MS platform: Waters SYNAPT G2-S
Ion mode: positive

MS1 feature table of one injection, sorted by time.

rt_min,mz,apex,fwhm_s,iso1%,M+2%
3.48,177.126,2.2e2,10,-,-
3.48,279.863,2.0e2,14,-,-
3.48,223.905,1.9e2,9,-,-
3.48,236.938,1.3e2,9,-,-
3.48,309.849,9.9e1,13,-,-
3.49,161.012,2.2e2,5,-,-
3.49,190.933,1.7e2,13,-,-
3.49,166.958,1.7e2,9,-,-
3.51,195.910,4.0e2,9,-,-
3.51,158.973,1.2e2,9,-,-
3.51,138.965,1.6e2,7,-,-
3.51,156.888,1.4e2,8,-,-
3.51,191.142,1.0e2,5,-,-
3.51,93.975,9.9e1,7,-,-
3.53,98.971,2.9e2,7,-,-
3.53,413.263,1.4e2,12,-,-
3.53,193.906,1.4e2,9,-,-
3.53,112.966,1.2e2,7,-,-
3.53,347.812,1.1e2,9,-,-
3.53,196.000,1.1e2,8,-,-
3.53,161.095,1.1e2,19,-,-
3.53,218.864,1.1e2,9,-,-
3.53,168.955,1.0e2,6,-,-
3.54,195.912,3.3e2,10,-,-
3.54,213.888,2.6e2,7,-,-
3.54,429.235,2.2e2,14,-,-
3.54,219.934,2.0e2,11,-,-
3.54,186.899,1.2e2,7,-,-
3.54,195.118,8.1e1,9,-,-
3.54,140.992,7.0e1,8,-,-
3.58,122.061,1.7e2,6,-,-
3.58,183.110,1.5e2,13,-,-
3.59,182.961,2.7e2,11,-,-
3.59,109.969,2.4e2,6,-,-
3.59,140.966,2.3e2,11,-,-
3.59,179.918,1.9e2,8,-,-
3.59,428.038,1.4e2,7,-,-
3.59,110.009,1.4e2,7,-,-
3.59,247.888,9.2e1,8,-,-
3.59,91.054,8.4e1,8,-,-
3.60,99.969,3.4e2,16,-,-
3.60,217.859,1.7e2,5,-,-
3.60,142.959,1.6e2,8,-,-
3.60,154.988,1.1e2,7,-,-
3.62,181.933,2.3e2,9,-,-
3.62,170.096,1.9e2,6,-,-
3.62,250.955,9.0e1,10,-,-
3.63,241.883,3.2e2,23,-,-
3.63,280.873,1.6e2,5,-,-
3.63,88.013,1.3e2,13,-,-
3.63,152.903,1.2e2,9,-,-
3.64,184.991,1.9e2,7,-,-
3.64,181.108,8.6e1,13,-,-
3.65,171.149,2.7e2,6,-,-
3.65,155.974,2.0e2,10,-,-
3.67,101.964,2.0e2,4,-,-
3.67,86.018,1.8e2,13,-,-
3.67,154.981,1.7e2,5,-,-
3.67,275.885,1.3e2,3,-,-
3.67,127.956,1.2e2,17,-,-
3.67,244.864,1.2e2,3,-,-
3.68,136.063,2.2e2,6,-,-
3.68,209.980,1.6e2,4,-,-
3.68,218.925,9.5e1,11,-,-
3.68,197.893,7.0e1,5,-,-
3.69,156.042,3.8e2,4,-,-
3.69,161.013,3.1e2,4,-,-
3.69,140.969,2.0e2,8,-,-
3.69,176.984,1.7e2,15,-,-
3.69,90.976,1.3e2,6,-,-
3.69,120.010,1.0e2,6,-,-
3.70,258.885,3.0e2,15,-,-
3.70,261.903,1.5e2,3,-,-
3.70,190.931,1.4e2,9,-,-
3.70,275.870,7.3e1,4,-,-
3.71,86.953,1.8e2,5,-,-
3.71,116.976,1.8e2,4,-,-
3.71,70.942,1.4e2,16,-,-
3.71,114.984,1.4e2,8,-,-
3.71,202.893,1.3e2,7,-,-
3.71,102.954,7.6e1,4,-,-
3.72,268.908,2.9e2,7,-,-
3.72,141.934,1.4e2,6,-,-
3.72,158.961,1.3e2,6,-,-
3.73,142.964,2.3e2,8,-,-
3.73,189.935,1.3e2,18,-,-
3.73,115.979,6.5e1,6,-,-
3.75,138.967,1.9e2,8,-,-
3.75,217.104,1.1e2,5,-,-
3.75,133.927,1.1e2,18,-,-
3.75,413.261,6.6e1,6,-,-
3.76,178.909,1.4e2,13,-,-
3.76,207.983,1.1e2,13,-,-
3.76,183.112,2.7e2,4,-,-
3.76,209.929,2.3e2,7,-,-
3.76,94.966,2.2e2,12,-,-
3.76,429.240,1.3e2,5,-,-
3.76,307.860,1.2e2,12,-,-
3.76,186.996,1.1e2,7,-,-
3.80,194.937,1.8e2,9,-,-
3.80,156.964,1.5e2,8,-,-
3.80,199.007,9.2e1,6,-,-
3.80,140.068,9.0e1,8,-,-
3.80,89.940,7.3e1,7,-,-
3.80,136.061,3.3e2,4,-,-
3.80,134.942,2.0e2,8,-,-
3.80,218.867,1.8e2,30,-,-
3.80,262.858,1.7e2,12,-,-
3.80,140.962,1.6e2,13,-,-
3.80,392.817,1.2e2,8,-,-
3.80,295.836,8.3e1,8,-,-
3.81,347.818,2.1e2,6,-,-
3.81,181.930,1.4e2,9,-,-
3.81,93.973,1.2e2,9,-,-
3.81,130.008,9.2e1,10,-,-
3.83,156.041,2.4e2,7,-,-
3.83,86.952,1.8e2,5,-,-
3.83,138.972,1.6e2,15,-,-
3.83,110.009,1.1e2,8,-,-
3.84,126.971,3.8e2,8,-,-
3.84,189.944,7.6e1,6,-,-
3.85,190.936,2.9e2,14,-,-
3.85,156.889,1.1e2,6,-,-
3.85,124.973,6.8e1,9,-,-
3.87,193.905,1.1e2,12,-,-
3.87,192.935,7.5e1,7,-,-
3.88,152.903,1.4e2,4,-,-
3.88,138.986,9.3e1,8,-,-
3.90,142.966,3.4e2,8,-,-
3.90,197.127,2.2e2,12,-,-
3.90,112.970,1.4e2,11,-,-
3.90,223.907,1.4e2,10,-,-
3.90,141.003,1.3e2,11,-,-
3.90,199.177,1.2e2,12,-,-
3.90,125.974,7.3e1,8,-,-
3.91,214.915,2.8e2,11,-,-
3.91,99.969,2.2e2,18,-,-
3.91,166.957,2.2e2,21,-,-
3.91,219.937,2.1e2,6,-,-
3.91,138.963,1.9e2,21,-,-
3.91,201.864,1.4e2,17,-,-
3.91,92.967,1.4e2,18,-,-
3.91,153.911,1.0e2,11,-,-
3.91,309.851,8.9e1,9,-,-
3.91,190.946,5.5e1,8,-,-
3.92,131.081,1.7e2,10,-,-
3.92,184.992,1.5e2,8,-,-
3.92,141.935,1.4e2,31,-,-
3.92,201.885,1.2e2,6,-,-
3.92,112.956,9.1e1,15,-,-
3.94,301.076,1.4e2,12,-,-
3.94,173.932,1.4e2,8,-,-
3.94,260.936,1.4e2,4,-,-
3.94,88.953,8.5e1,6,-,-
3.94,116.028,7.8e1,8,-,-
3.95,142.961,2.7e2,8,-,-
3.95,161.012,2.1e2,13,-,-
3.95,172.975,1.9e2,15,-,-
3.95,296.844,8.3e1,6,-,-
3.99,218.863,1.6e2,10,-,-
3.99,136.076,1.4e2,8,-,-
3.99,155.974,1.4e2,9,-,-
3.99,111.092,8.8e1,9,-,-
4.01,236.938,1.6e2,8,-,-
4.02,281.098,7.4e1,4,-,-
4.03,269.909,9.6e1,7,-,-
4.04,131.950,1.4e2,11,-,-
4.04,122.060,1.0e2,5,-,-
4.05,111.968,3.0e2,11,-,-
4.05,114.971,2.7e2,4,-,-
4.05,161.095,1.9e2,7,-,-
4.05,98.984,1.1e2,13,-,-
4.06,130.966,2.9e2,3,-,-
4.06,70.942,1.0e2,4,-,-
4.06,117.934,9.8e1,12,-,-
4.07,241.882,2.6e2,11,-,-
4.07,141.983,2.6e2,5,-,-
4.07,247.890,1.3e2,4,-,-
4.09,182.028,1.3e2,11,-,-
4.09,261.910,1.2e2,6,-,-
4.09,145.953,9.4e1,5,-,-
4.09,241.883,3.9e2,15,20,-
4.09,201.886,2.7e2,7,-,-
4.09,223.905,1.5e2,13,-,-
4.09,105.033,1.2e2,3,-,-
4.09,102.954,1.0e2,9,-,-
4.10,170.978,3.6e2,7,-,-
4.10,217.100,1.2e2,4,-,-
4.10,145.035,1.2e2,12,-,-
4.10,101.940,1.0e2,10,-,-
4.10,309.939,8.6e1,7,-,-
4.10,219.052,8.5e1,5,-,-
4.11,268.911,3.0e2,9,-,-
4.11,429.238,1.9e2,5,-,-
4.11,156.889,1.5e2,9,-,-
4.11,191.915,1.4e2,3,-,-
4.11,262.858,1.4e2,5,-,-
4.11,127.956,9.7e1,4,-,-
4.12,194.118,3.0e2,5,-,-
4.12,275.886,1.3e2,10,-,-
4.12,179.064,7.7e1,7,-,-
4.13,176.983,1.5e2,6,-,-
4.13,307.859,1.2e2,8,-,-
4.13,112.955,1.2e2,5,-,-
4.14,218.928,2.0e2,19,-,-
4.14,157.084,2.0e2,2,-,-
4.14,177.947,1.8e2,3,-,-
4.14,219.058,1.1e2,7,-,-
4.14,163.040,8.1e1,5,-,-
4.14,191.941,4.6e2,9,-,-
4.14,230.891,4.2e2,4,-,-
4.14,136.929,3.6e2,4,-,-
4.14,154.977,2.1e2,3,-,-
4.14,109.969,1.8e2,4,-,-
4.14,280.872,1.4e2,7,-,-
4.14,154.988,9.9e1,6,-,-
4.15,192.948,3.2e2,9,-,-
4.15,261.906,1.6e2,7,-,-
4.15,114.972,1.3e2,5,-,-
4.15,130.008,8.0e1,10,-,-
4.17,131.930,3.2e2,4,-,-
4.17,194.936,1.7e2,11,-,-
4.17,183.110,1.5e2,8,-,-
4.17,173.931,1.1e2,5,-,-
4.17,138.968,1.0e2,7,-,-
4.17,207.986,8.7e1,4,-,-
4.17,152.980,7.1e1,6,-,-
4.18,173.081,2.4e2,6,-,-
4.18,125.986,2.0e2,12,-,-
4.18,428.035,1.1e2,14,-,-
4.20,114.965,2.9e2,8,-,-
4.20,118.086,2.4e2,17,-,-
4.20,124.955,2.3e2,5,-,-
4.20,218.866,2.1e2,8,-,-
4.20,90.976,1.4e2,10,-,-
4.22,140.968,2.1e2,8,-,-
4.22,136.921,1.9e2,6,-,-
4.22,189.939,1.2e2,7,-,-
4.23,209.929,3.0e2,6,-,-
4.23,149.023,2.6e2,4,-,-
4.23,138.973,2.5e2,10,-,-
4.23,187.126,1.9e2,8,-,-
4.23,214.917,3.1e2,3,-,-
4.23,139.964,2.5e2,6,-,-
4.23,112.955,2.2e2,3,-,-
4.23,152.056,1.8e2,9,-,-
4.23,191.916,1.1e2,3,-,-
4.23,262.854,1.1e2,6,-,-
4.24,154.982,2.2e2,2,-,-
4.24,138.988,1.9e2,3,-,-
4.24,223.908,1.7e2,6,-,-
4.24,222.959,1.5e2,4,-,-
4.24,245.892,1.4e2,8,-,-
4.24,112.967,8.7e1,2,-,-
4.24,210.933,8.2e1,5,-,-
4.25,142.966,3.1e2,9,-,-
4.25,98.985,1.8e2,11,-,-
4.25,101.964,1.6e2,7,-,-
4.25,184.992,1.4e2,18,-,-
4.25,140.067,1.2e2,7,-,-
4.25,247.889,1.1e2,4,-,-
4.25,183.112,3.6e2,10,-,-
4.25,182.961,3.2e2,10,-,-
4.25,170.976,2.4e2,3,-,-
4.25,347.815,1.6e2,4,-,-
4.25,236.938,1.5e2,7,-,-
4.25,133.928,6.9e1,4,-,-
4.26,192.948,4.2e2,4,-,-
4.26,195.122,2.6e2,7,-,-
4.26,219.055,1.2e2,4,-,-
4.26,167.916,1.1e2,10,-,-
4.26,169.929,6.2e1,3,-,-
4.27,192.940,3.0e2,7,-,-
4.27,98.971,2.3e2,17,-,-
4.27,126.986,2.1e2,3,-,-
4.27,131.951,1.4e2,8,-,-
4.27,275.887,1.2e2,3,-,-
4.27,157.082,1.1e2,3,-,-
4.27,273.858,1.1e2,4,-,-
4.27,112.050,9.8e1,4,-,-
4.27,179.915,7.3e1,3,-,-
4.27,112.969,2.0e2,7,-,-
4.27,134.942,1.8e2,3,-,-
4.27,413.264,1.6e2,7,-,-
4.27,135.992,1.3e2,6,-,-
4.27,296.904,1.2e2,4,-,-
4.29,139.963,1.8e2,6,-,-
4.29,208.944,1.0e2,4,-,-
4.29,150.914,9.9e1,8,-,-
4.29,280.872,9.8e1,3,-,-
4.29,137.964,3.8e2,4,-,-
4.29,307.856,2.1e2,6,-,-
4.29,301.074,1.7e2,13,-,-
4.29,232.886,1.1e2,3,-,-
4.29,189.936,8.9e1,9,-,-
4.29,70.942,8.5e1,12,-,-
4.30,152.056,2.0e2,4,-,-
4.30,176.984,1.5e2,5,-,-
4.31,161.097,2.2e2,6,-,-
4.31,105.033,2.2e2,3,-,-
4.31,159.116,9.8e1,3,-,-
4.33,190.933,4.7e2,3,-,-
4.33,277.883,1.6e2,2,-,-
4.33,89.940,1.3e2,4,-,-
4.33,624.135,7.5e1,6,-,-
4.34,428.031,1.4e2,5,-,-
4.34,141.936,1.2e2,3,-,-
4.34,396.175,9.7e1,6,-,-
4.34,130.064,2.3e2,4,-,-
4.34,158.961,2.2e2,3,-,-
4.34,217.860,1.8e2,11,-,-
4.34,233.099,7.8e1,3,-,-
4.34,125.106,5.8e1,3,-,-
4.35,181.931,2.8e2,9,-,-
4.35,159.969,1.4e2,8,-,-
4.35,138.968,1.3e2,4,-,-
4.35,268.909,2.8e2,12,-,-
4.35,199.180,1.7e2,6,-,-
4.35,214.913,1.3e2,6,-,-
4.35,114.066,9.8e1,5,-,-
4.36,172.977,2.5e2,13,-,-
4.36,392.810,1.8e2,6,-,-
4.36,347.815,1.7e2,6,-,-
4.36,200.144,1.4e2,8,-,-
4.36,93.975,8.3e1,7,-,-
4.36,134.943,1.5e2,9,-,-
4.36,141.000,1.4e2,6,-,-
4.36,155.973,8.8e1,7,-,-
4.36,290.860,6.3e1,5,-,-
4.38,124.956,2.4e2,13,-,-
4.38,161.096,2.3e2,5,-,-
4.38,258.884,1.3e2,4,-,-
4.38,88.014,9.3e1,4,-,-
4.41,138.989,2.1e2,5,-,-
4.41,105.033,2.0e2,3,-,-
4.41,213.887,1.6e2,7,-,-
4.41,186.901,1.1e2,7,-,-
4.42,219.897,1.9e2,5,-,-
4.42,181.984,1.3e2,4,-,-
4.42,136.921,1.2e2,5,-,-
4.42,190.943,1.1e2,6,-,-
4.42,112.051,1.0e2,4,-,-
4.42,114.984,8.5e1,6,-,-
4.43,130.967,3.2e2,2,-,-
4.43,177.956,2.3e2,6,-,-
4.43,101.940,1.4e2,5,-,-
4.44,246.864,3.1e2,6,-,-
4.44,142.964,2.7e2,7,-,-
4.44,317.049,1.4e2,1,-,-
4.44,428.036,6.9e1,6,-,-
4.45,192.945,2.3e2,2,-,-
4.45,100.932,1.8e2,5,-,-
4.45,144.982,1.7e2,7,-,-
4.45,261.906,2.0e2,4,-,-
4.45,218.927,1.8e2,8,-,-
4.45,184.992,1.5e2,6,-,-
4.46,214.917,4.2e2,3,-,-
4.46,279.863,1.7e2,4,-,-
4.46,116.978,1.6e2,3,-,-
4.46,247.891,1.3e2,10,-,-
4.46,208.942,1.2e2,8,-,-
4.46,195.912,4.2e2,10,-,-
4.46,192.948,3.3e2,7,-,-
4.46,429.239,1.9e2,2,-,-
4.46,70.942,1.5e2,4,-,-
4.46,140.067,1.5e2,3,-,-
4.46,176.984,1.2e2,3,-,-
4.46,309.936,8.0e1,6,-,-
4.46,154.989,6.5e1,7,-,-
4.47,262.859,2.3e2,2,-,-
4.47,163.039,1.0e2,4,-,-
4.47,161.095,9.9e1,6,-,-
4.47,191.940,4.7e2,4,-,-
4.47,99.969,2.8e2,3,-,-
4.47,158.963,1.5e2,5,-,-
4.47,280.872,1.0e2,4,-,-
4.48,114.971,3.0e2,2,-,-
4.48,184.884,2.7e2,4,-,-
4.48,223.906,1.8e2,3,-,-
4.48,133.928,1.6e2,2,-,-
4.49,195.121,3.1e2,2,-,-
4.49,111.092,1.4e2,2,-,-
4.49,183.115,1.3e2,2,-,-
4.49,247.892,2.1e2,2,-,-
4.49,170.976,1.6e2,5,-,-
4.49,185.891,1.3e2,2,-,-
4.49,219.898,1.2e2,2,-,-
4.49,136.922,2.1e2,6,-,-
4.49,179.064,1.2e2,5,-,-
4.49,88.953,5.8e1,3,-,-
4.50,114.967,3.8e2,2,-,-
4.50,111.968,2.9e2,2,-,-
4.50,307.858,2.5e2,6,-,-
4.50,218.928,1.9e2,2,-,-
4.50,90.976,1.1e2,5,-,-
4.50,195.913,3.3e2,3,-,-
4.50,109.969,1.7e2,4,-,-
4.50,138.965,1.6e2,12,-,-
4.50,175.919,1.4e2,4,-,-
4.50,140.967,1.4e2,3,-,-
